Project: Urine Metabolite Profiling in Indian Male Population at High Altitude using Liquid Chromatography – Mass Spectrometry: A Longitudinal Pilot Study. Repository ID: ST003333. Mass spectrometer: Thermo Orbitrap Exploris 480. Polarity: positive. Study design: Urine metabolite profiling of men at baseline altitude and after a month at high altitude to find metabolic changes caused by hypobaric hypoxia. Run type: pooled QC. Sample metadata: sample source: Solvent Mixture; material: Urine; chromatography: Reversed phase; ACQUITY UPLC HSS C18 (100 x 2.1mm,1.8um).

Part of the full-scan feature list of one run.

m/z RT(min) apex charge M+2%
328.2123 6.75 1.7e8 1 -
343.2233 6.75 4.2e7 1 -
294.1704 6.75 3.1e7 1 -
490.2953 6.75 2.9e7 - -
130.0499 6.75 2.4e7 1 -
147.0765 6.77 3.1e7 - -
472.1821 6.77 2.4e7 1 -
271.1653 6.78 4.3e9 1 1
330.2279 6.78 2.6e8 1 2
254.1391 6.78 1.3e8 1 -
130.0500 6.78 9.3e7 1 -
253.1551 6.78 4.8e7 1 -
293.1476 6.78 4.1e7 1 -
541.3240 6.78 4.0e7 1 -
125.0962 6.78 2.8e7 - -
239.1394 6.78 2.6e7 - -
101.0710 6.78 2.6e7 - -
173.0559 6.78 2.4e7 - -
563.3058 6.78 2.3e7 - -
272.1631 6.78 2.3e7 - -
384.2248 6.78 2.1e7 - -
129.0660 6.80 4.8e7 - -
395.2547 6.80 2.2e7 1 -
374.2543 6.82 1.3e8 1 -
332.2436 6.82 6.5e7 - -
398.2002 6.82 2.3e7 - -
286.2013 6.83 4.6e9 1 1
281.1500 6.83 5.7e7 1 -
458.2026 6.85 4.7e8 1 4
501.2086 6.85 1.9e8 1 -
898.3711 6.85 2.6e7 - -
297.1448 6.85 2.3e7 - -
227.1282 6.86 3.6e7 1 -
316.1945 6.86 2.6e7 1 -
245.1387 6.86 2.5e7 - -
372.2387 6.88 2.9e7 1 -
207.1052 6.88 2.5e7 - -
400.2701 6.90 5.7e7 1 -
306.1704 6.90 5.5e7 1 -
365.1933 6.90 4.2e7 - -
388.1610 6.90 2.7e7 - -
492.1874 6.90 2.4e7 1 -
447.2234 6.90 2.3e7 - -
416.3531 6.91 2.6e7 1 -
235.1696 6.91 2.6e7 1 -
404.1923 6.91 2.5e7 1 -
330.2278 6.93 6.2e8 1 1
288.2173 6.93 1.2e8 1 -
298.2017 6.93 7.8e7 1 -
402.2857 6.93 7.1e7 1 -
472.2186 6.95 3.7e7 - -
471.2344 6.95 3.3e7 1 -
332.1895 6.95 2.9e7 - -
543.2808 6.95 2.3e7 - -
217.1589 6.96 1.4e8 1 -
450.2341 6.96 5.3e7 1 -
322.2018 6.96 2.9e7 1 -
420.1872 6.96 2.3e7 1 -
308.1860 6.98 1.7e9 1 1
411.2021 6.98 1.6e8 1 -
475.2480 6.98 6.7e7 1 3
464.1923 6.98 5.1e7 1 -
318.2101 6.98 2.4e7 1 -
310.2014 6.99 5.1e9 1 1
300.2172 7.01 1.3e9 1 1
435.2233 7.03 9.1e7 1 4
417.2127 7.03 4.9e7 1 -
223.1696 7.03 3.8e7 1 -
399.2021 7.03 3.7e7 1 -
170.0602 7.03 2.4e7 1 -
259.1907 7.03 2.3e7 - -
452.2498 7.04 1.3e8 1 3
330.2280 7.04 1.0e8 1 -
272.1497 7.04 3.8e7 - -
356.2437 7.06 5.4e7 1 -
541.2652 7.06 2.5e7 1 -
358.2594 7.08 1.0e8 1 -
310.1898 7.09 3.0e7 - -
464.2073 7.09 2.9e7 1 -
311.1999 7.09 2.2e7 - -
406.2079 7.11 5.2e7 1 -
389.1813 7.11 4.1e7 1 -
449.2137 7.11 3.0e7 - -
195.1382 7.11 2.3e7 1 -
300.2173 7.12 5.1e8 1 -
274.2017 7.12 3.3e7 - -
288.2174 7.12 2.8e7 - -
324.2175 7.12 2.4e7 1 -
312.2173 7.14 4.2e8 1 1
219.1747 7.14 4.9e7 1 -
448.2550 7.14 4.1e7 1 -
354.2281 7.14 3.0e7 1 -
413.2178 7.14 2.9e7 1 -
368.1533 7.14 2.1e7 1 -
336.2174 7.16 1.7e8 1 2
297.1814 7.16 3.0e7 1 -
326.1966 7.17 3.2e8 1 -
344.2437 7.17 6.8e7 1 -
400.2701 7.17 5.9e7 1 -
285.1813 7.19 5.5e7 1 -
